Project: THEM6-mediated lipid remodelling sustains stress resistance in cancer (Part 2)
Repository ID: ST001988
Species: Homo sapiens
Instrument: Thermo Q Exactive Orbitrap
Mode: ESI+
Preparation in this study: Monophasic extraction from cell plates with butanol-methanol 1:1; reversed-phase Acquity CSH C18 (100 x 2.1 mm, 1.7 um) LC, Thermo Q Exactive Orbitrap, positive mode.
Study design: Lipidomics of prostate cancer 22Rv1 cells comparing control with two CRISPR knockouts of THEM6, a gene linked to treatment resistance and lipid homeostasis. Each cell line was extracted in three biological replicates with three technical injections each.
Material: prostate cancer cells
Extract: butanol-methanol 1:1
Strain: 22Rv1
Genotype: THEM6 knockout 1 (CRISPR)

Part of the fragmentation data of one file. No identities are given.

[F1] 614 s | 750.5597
mz <- c(186.0784, 185.0771, 184.0734, 88.1122)
intensity <- c(9, 20, 100, 61)

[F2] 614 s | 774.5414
mz <- c(184.0733, 86.0964)
intensity <- c(100, 2)

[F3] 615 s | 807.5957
mz <- c(807.5962, 523.3232, 362.2765, 227.8342, 136.1445, 97.1014, 58.9732)
intensity <- c(100, 4, 4, 3, 4, 3, 3)

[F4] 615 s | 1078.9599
mz <- c(913.7250, 666.6375, 648.6283, 630.6196, 622.2858, 488.0725, 300.2906, 282.2806, 264.2690, 258.7415, 153.1700, 132.0277, 105.0906, 95.8778)
intensity <- c(5, 21, 100, 17, 5, 5, 18, 17, 8, 4, 5, 4, 4, 4)

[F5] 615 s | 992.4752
mz <- c(894.4893, 774.5388, 709.5143, 542.6420, 533.1777, 102.9055)
intensity <- c(21, 100, 5, 5, 5, 5)

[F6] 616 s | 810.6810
mz <- c(680.1215, 630.6131, 327.8912, 199.8425, 184.0738, 177.0832, 152.9560, 146.9184, 118.1380, 60.0446, 56.9954)
intensity <- c(23, 28, 21, 25, 100, 22, 21, 24, 22, 25, 17)

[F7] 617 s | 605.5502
mz <- c(605.5478, 291.0573, 172.9957, 144.0094)
intensity <- c(100, 20, 23, 18)

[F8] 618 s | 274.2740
mz <- c(274.2740, 256.2619, 91.3667, 54.0298)
intensity <- c(100, 1, 4, 1)

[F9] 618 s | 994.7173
mz <- c(994.7170, 565.8777, 448.2867, 120.8369)
intensity <- c(100, 6, 6, 5)

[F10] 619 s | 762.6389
mz <- c(621.5732, 184.0734, 86.0964)
intensity <- c(1, 100, 1)

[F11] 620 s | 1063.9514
mz <- c(985.7446, 795.6806, 506.5199, 184.0732, 168.1577, 152.0084, 87.9232, 83.9236)
intensity <- c(6, 6, 7, 100, 4, 5, 5, 5)

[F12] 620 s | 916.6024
mz <- c(916.6017, 829.5692, 656.1943, 554.3694, 508.7861, 488.4810, 463.2171, 394.4374, 378.4192, 378.2083, 351.2784, 335.3841, 332.8387, 256.2263, 197.2486, 184.0737, 150.9438)
intensity <- c(14, 100, 7, 8, 9, 7, 9, 7, 7, 7, 9, 7, 7, 6, 7, 9, 8)

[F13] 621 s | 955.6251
mz <- c(835.6641, 776.5934, 652.5994, 182.2311, 86.0964)
intensity <- c(80, 100, 72, 5, 11)

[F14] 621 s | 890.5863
mz <- c(803.5507, 595.5750, 547.0063, 184.0747, 176.9710, 162.9758, 79.0720)
intensity <- c(100, 6, 5, 5, 5, 6, 4)

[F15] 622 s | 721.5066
mz <- c(522.5591, 474.0246, 334.1768, 313.0789, 283.6873, 184.0736, 175.8514, 162.0145, 67.9730, 59.0608)
intensity <- c(9, 8, 10, 9, 8, 20, 9, 10, 8, 100)

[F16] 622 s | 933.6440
mz <- c(835.6551, 776.5905, 652.5972, 623.3990, 184.0741, 139.8483, 88.1124)
intensity <- c(70, 100, 82, 15, 13, 13, 19)

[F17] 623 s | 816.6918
mz <- c(186.0778, 185.0770, 184.0734, 86.0965)
intensity <- c(4, 6, 100, 2)

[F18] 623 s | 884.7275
mz <- c(829.3329, 781.2432, 323.2869, 248.2641, 203.1655, 135.8210, 129.0356, 114.8628, 86.0180, 63.9347)
intensity <- c(100, 96, 84, 77, 77, 78, 73, 71, 83, 68)

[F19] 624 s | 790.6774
mz <- c(186.0778, 185.0769, 184.0734, 86.0965)
intensity <- c(2, 4, 100, 2)

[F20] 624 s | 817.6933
mz <- c(186.0775, 185.0768, 184.0734, 86.0964)
intensity <- c(2, 14, 100, 2)

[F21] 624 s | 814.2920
mz <- c(185.0768, 184.0733, 86.0965)
intensity <- c(5, 100, 2)

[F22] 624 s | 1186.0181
mz <- c(617.5118, 591.4952, 331.2899, 326.1111)
intensity <- c(100, 41, 5, 5)

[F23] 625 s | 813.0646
mz <- c(184.0734, 86.0964)
intensity <- c(100, 2)

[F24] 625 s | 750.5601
mz <- c(634.8303, 574.3290, 382.7541, 329.4027, 184.0738, 128.1407, 88.1121, 87.0772, 73.9758, 55.0836)
intensity <- c(3, 2, 3, 2, 20, 2, 100, 2, 2, 2)

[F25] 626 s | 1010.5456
mz <- c(912.5665, 842.2652, 825.5366, 646.6630, 587.3099, 452.9555, 373.2086, 184.0729)
intensity <- c(100, 8, 53, 9, 7, 8, 8, 8)

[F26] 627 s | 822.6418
mz <- c(822.6436, 674.3093, 427.7468, 158.1412, 151.1233, 82.1161, 58.9316)
intensity <- c(100, 2, 2, 2, 1, 2, 1)

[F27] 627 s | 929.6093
mz <- c(845.2746, 809.6542, 782.3204, 750.5746, 626.5820, 470.8858, 460.5175, 407.9404, 135.9945, 110.8887, 86.0967)
intensity <- c(12, 73, 12, 100, 77, 11, 11, 12, 11, 10, 10)

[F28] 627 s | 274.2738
mz <- c(274.2740, 91.3671, 87.9224)
intensity <- c(100, 3, 1)

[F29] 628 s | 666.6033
mz <- c(616.8155, 586.5964, 585.5969, 383.7160, 290.7500, 165.8803, 127.9909, 55.8966)
intensity <- c(94, 100, 98, 87, 91, 86, 75, 69)

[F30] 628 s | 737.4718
mz <- c(601.2560, 476.3923, 371.7895, 344.8416, 278.1201, 222.8176, 149.0300, 142.9481)
intensity <- c(5, 6, 6, 6, 6, 6, 5, 100)

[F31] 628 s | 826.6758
mz <- c(808.6345, 646.6092, 628.5975, 616.6091, 395.2983, 285.1166, 282.2799, 264.2684, 252.2680, 184.0735, 154.0730, 116.1589, 95.0859, 77.9436, 63.8959)
intensity <- c(5, 10, 52, 8, 5, 5, 7, 100, 6, 74, 5, 5, 6, 4, 4)

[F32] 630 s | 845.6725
mz <- c(757.4540, 688.8302, 661.6115, 469.2375, 219.8308, 186.0778, 185.0767, 184.0734, 180.0535)
intensity <- c(4, 4, 66, 4, 3, 19, 35, 100, 3)

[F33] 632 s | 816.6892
mz <- c(186.0778, 185.0769, 184.0734, 86.0965)
intensity <- c(1, 2, 100, 2)

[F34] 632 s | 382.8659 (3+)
mz <- c(930.8868, 781.0825, 750.0692, 720.5898, 704.8441, 649.1774, 449.6665, 382.8652, 364.8539, 346.8441, 284.8889, 266.8783, 262.9069, 244.8966, 164.9301, 142.9481, 128.7825, 91.3740)
intensity <- c(1, 2, 1, 1, 1, 1, 1, 2, 6, 4, 100, 47, 20, 6, 72, 8, 1, 2)

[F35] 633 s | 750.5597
mz <- c(592.2804, 501.2579, 440.0036, 354.9234, 276.9234, 184.0729, 120.9100, 88.1122)
intensity <- c(2, 2, 2, 2, 2, 4, 2, 100)

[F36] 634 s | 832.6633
mz <- c(832.6627, 271.3145, 263.7368, 184.0740, 165.9275, 90.9879, 90.9461)
intensity <- c(100, 2, 2, 8, 2, 2, 1)

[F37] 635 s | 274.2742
mz <- c(274.2740, 232.8296, 166.8233)
intensity <- c(100, 1, 1)

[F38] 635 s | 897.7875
mz <- c(630.6121, 342.2996, 264.2692, 88.1122, 79.8722)
intensity <- c(11, 6, 25, 100, 5)

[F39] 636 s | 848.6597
mz <- c(848.6564, 663.6220, 354.3639, 237.9718, 129.1342, 93.0427)
intensity <- c(100, 10, 1, 1, 1, 1)

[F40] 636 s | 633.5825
mz <- c(633.5823, 352.3489, 264.2686, 210.8021, 160.9416, 85.1010, 73.0685, 71.0856)
intensity <- c(100, 20, 24, 19, 16, 22, 17, 15)

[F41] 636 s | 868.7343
mz <- c(264.2690, 207.9978, 184.0734, 86.0965)
intensity <- c(1, 5, 100, 1)

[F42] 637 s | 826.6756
mz <- c(804.6973, 707.1545, 646.6151, 628.6008, 616.5983, 534.8363, 495.7753, 275.2442, 262.2528, 250.2515, 184.0733, 161.0650, 88.1121)
intensity <- c(6, 6, 9, 26, 7, 5, 6, 5, 81, 7, 100, 5, 10)

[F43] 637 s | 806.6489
mz <- c(806.6479, 311.9465, 223.9579, 210.2090, 185.0753, 184.0739)
intensity <- c(100, 1, 1, 1, 2, 7)

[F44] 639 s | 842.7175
mz <- c(264.2697, 184.0733, 86.0968, 59.0607)
intensity <- c(1, 100, 1, 10)

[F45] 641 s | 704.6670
mz <- c(507.6658, 262.9665, 82.9193, 59.0608)
intensity <- c(7, 7, 5, 100)

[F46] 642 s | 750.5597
mz <- c(620.0686, 469.7844, 114.0616, 102.9119, 88.1122, 81.9216)
intensity <- c(2, 2, 2, 2, 100, 1)

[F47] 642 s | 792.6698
mz <- c(792.6724, 630.6117, 614.6157, 612.6100, 545.7860, 348.9370, 315.9924, 282.2797, 280.2646, 264.2684, 262.2815, 262.2532, 252.2685, 250.2532, 219.8059, 186.0776, 185.0764, 184.0734)
intensity <- c(30, 6, 5, 21, 4, 3, 4, 4, 5, 99, 4, 100, 6, 5, 3, 14, 20, 68)

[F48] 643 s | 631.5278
mz <- c(631.5280, 414.8198, 264.2663, 263.2557, 262.2527, 195.8774, 109.9659, 55.0848, 50.0377)
intensity <- c(100, 6, 25, 27, 35, 6, 6, 4, 4)

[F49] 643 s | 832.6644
mz <- c(832.6634, 605.0349, 500.4940, 421.2541, 257.8083, 189.8398, 184.0738, 88.1121)
intensity <- c(100, 5, 5, 6, 6, 5, 28, 33)

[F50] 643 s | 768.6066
mz <- c(768.6029, 763.2711, 696.8942, 542.0759, 491.1040, 441.2046, 265.2728, 264.2695, 236.8404, 197.8219, 142.1822, 124.0998, 88.1120)
intensity <- c(100, 3, 3, 3, 3, 3, 16, 17, 2, 3, 2, 2, 4)

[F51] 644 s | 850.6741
mz <- c(850.6715, 800.3983, 709.6076, 560.8424, 551.7876, 463.8565, 343.9997, 331.9009, 229.2495, 184.0739, 77.8952, 68.0642)
intensity <- c(100, 8, 25, 8, 8, 6, 7, 6, 8, 8, 6, 7)

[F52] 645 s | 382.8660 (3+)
mz <- c(1035.4313, 382.8645, 364.8548, 346.8443, 284.8889, 266.8782, 262.9067, 244.8961, 164.9301, 142.9483)
intensity <- c(1, 3, 4, 3, 100, 38, 20, 6, 68, 8)

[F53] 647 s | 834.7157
mz <- c(313.7350, 251.8007, 232.7866, 205.1864, 185.0766, 184.0734, 116.9932, 105.0484)
intensity <- c(2, 2, 2, 3, 9, 100, 2, 2)

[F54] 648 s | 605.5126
mz <- c(605.5114, 549.3545, 464.4789, 456.9045, 407.9064, 367.0627, 273.7350, 134.1646, 71.0698)
intensity <- c(100, 7, 7, 7, 8, 6, 7, 6, 5)

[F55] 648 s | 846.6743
mz <- c(842.7162, 661.6144, 469.3034, 361.2559, 184.0734, 92.0257, 89.8706)
intensity <- c(3, 19, 3, 4, 100, 4, 2)

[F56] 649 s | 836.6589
mz <- c(836.6612, 540.3580, 326.8435, 186.0779, 185.0768, 184.0736, 63.9864, 61.9266)
intensity <- c(100, 2, 2, 3, 4, 20, 2, 2)

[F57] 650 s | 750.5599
mz <- c(616.1182, 609.8229, 498.0785, 287.1306, 181.9710, 153.0359, 102.9526, 88.1121)
intensity <- c(2, 2, 2, 2, 2, 2, 2, 100)

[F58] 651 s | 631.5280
mz <- c(631.5272, 280.2633, 262.2531, 219.9702, 196.0541)
intensity <- c(100, 9, 27, 8, 6)

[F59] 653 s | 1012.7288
mz <- c(1012.7274, 850.6796, 438.7064, 395.1648, 271.9956, 213.9180, 87.9333)
intensity <- c(100, 6, 2, 2, 2, 1, 1)

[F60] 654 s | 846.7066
mz <- c(684.6458, 666.6401, 661.6142, 630.6144, 300.2888, 282.2782, 264.2688, 200.0741, 184.0732, 156.0587, 127.9639, 60.0447)
intensity <- c(27, 100, 21, 6, 9, 41, 9, 6, 62, 6, 6, 10)

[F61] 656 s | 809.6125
mz <- c(809.6096, 723.8375, 626.1000, 553.3705, 536.1755, 497.3056, 448.0894, 389.1890, 366.9307, 352.1772, 325.8824, 151.1491, 89.0831, 66.0846)
intensity <- c(100, 3, 3, 4, 3, 10, 3, 3, 3, 3, 3, 3, 2, 2)

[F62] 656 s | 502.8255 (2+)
mz <- c(869.1650, 541.9134, 414.5009, 404.8475, 398.0655, 386.8367, 386.7863, 368.8274, 306.8710, 284.8890, 266.8784, 264.2669, 217.2778, 164.9299, 126.4503, 91.3670, 88.1122)
intensity <- c(2, 2, 2, 84, 3, 100, 4, 22, 14, 67, 19, 2, 2, 31, 2, 4, 39)

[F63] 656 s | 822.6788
mz <- c(706.6051, 650.3505, 642.6165, 541.7463, 455.3741, 262.2520, 184.0734, 182.8821, 180.8350, 148.9763)
intensity <- c(6, 6, 12, 6, 6, 39, 100, 6, 6, 5)

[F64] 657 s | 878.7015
mz <- c(560.7420, 184.0735, 110.5482, 98.5965, 93.5596, 92.7981, 91.3741, 66.1212, 65.2793)
intensity <- c(3, 100, 3, 3, 3, 3, 6, 3, 3)

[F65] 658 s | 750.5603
mz <- c(460.5373, 346.2134, 240.7381, 206.0111, 160.8969, 103.9336, 88.1122)
intensity <- c(2, 2, 2, 2, 2, 2, 100)

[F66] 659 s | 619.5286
mz <- c(619.5267, 571.2201, 337.0811, 268.3116, 219.2004, 106.1282, 93.9487, 73.0523, 61.0120)
intensity <- c(100, 7, 7, 6, 6, 5, 6, 5, 5)

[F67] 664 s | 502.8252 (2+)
mz <- c(892.8233, 757.0487, 544.8862, 479.0864, 404.8479, 386.8825, 386.8375, 382.8642, 368.8274, 335.4845, 306.8705, 284.8891, 266.8783, 177.2475, 164.9301, 101.7347, 91.3754, 88.1121)
intensity <- c(3, 3, 3, 3, 72, 4, 100, 4, 22, 3, 12, 57, 18, 2, 21, 3, 7, 50)

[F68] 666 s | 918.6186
mz <- c(918.6088, 832.5773, 831.5853, 805.4775, 797.1337, 536.4351, 492.4891, 463.2194, 275.0541, 229.9791, 196.8826, 184.0737)
intensity <- c(15, 3, 100, 3, 3, 3, 3, 11, 3, 3, 2, 26)

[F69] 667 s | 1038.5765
mz <- c(1022.3652, 983.9592, 941.5875, 940.5991, 853.5679, 831.5824, 323.8741, 123.0253, 100.1077, 78.1016)
intensity <- c(3, 4, 3, 100, 38, 6, 3, 3, 2, 2)

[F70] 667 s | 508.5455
mz <- c(508.5453, 129.0286, 98.3471, 95.5555, 82.7417, 79.4436, 78.6584)
intensity <- c(100, 2, 2, 2, 2, 2, 2)

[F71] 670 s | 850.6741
mz <- c(850.6735, 734.0953, 587.6204, 497.0300, 260.7822, 145.8101, 87.9171, 62.9513)
intensity <- c(100, 2, 1, 1, 1, 1, 1, 1)

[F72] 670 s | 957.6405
mz <- c(837.6840, 778.6093, 680.5526, 654.6185, 642.6282, 584.2761, 481.2005, 432.2048, 387.0875, 326.9484, 133.8863, 96.0556, 86.0966, 69.8955)
intensity <- c(79, 100, 6, 52, 6, 6, 6, 5, 5, 6, 6, 5, 10, 4)

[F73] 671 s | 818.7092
mz <- c(186.0778, 185.0770, 184.0734, 124.9999, 86.0964)
intensity <- c(10, 15, 100, 1, 2)

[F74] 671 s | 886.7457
mz <- c(795.4111, 459.2678, 298.2686, 269.2146, 264.2688, 111.8886)
intensity <- c(60, 70, 63, 61, 100, 51)
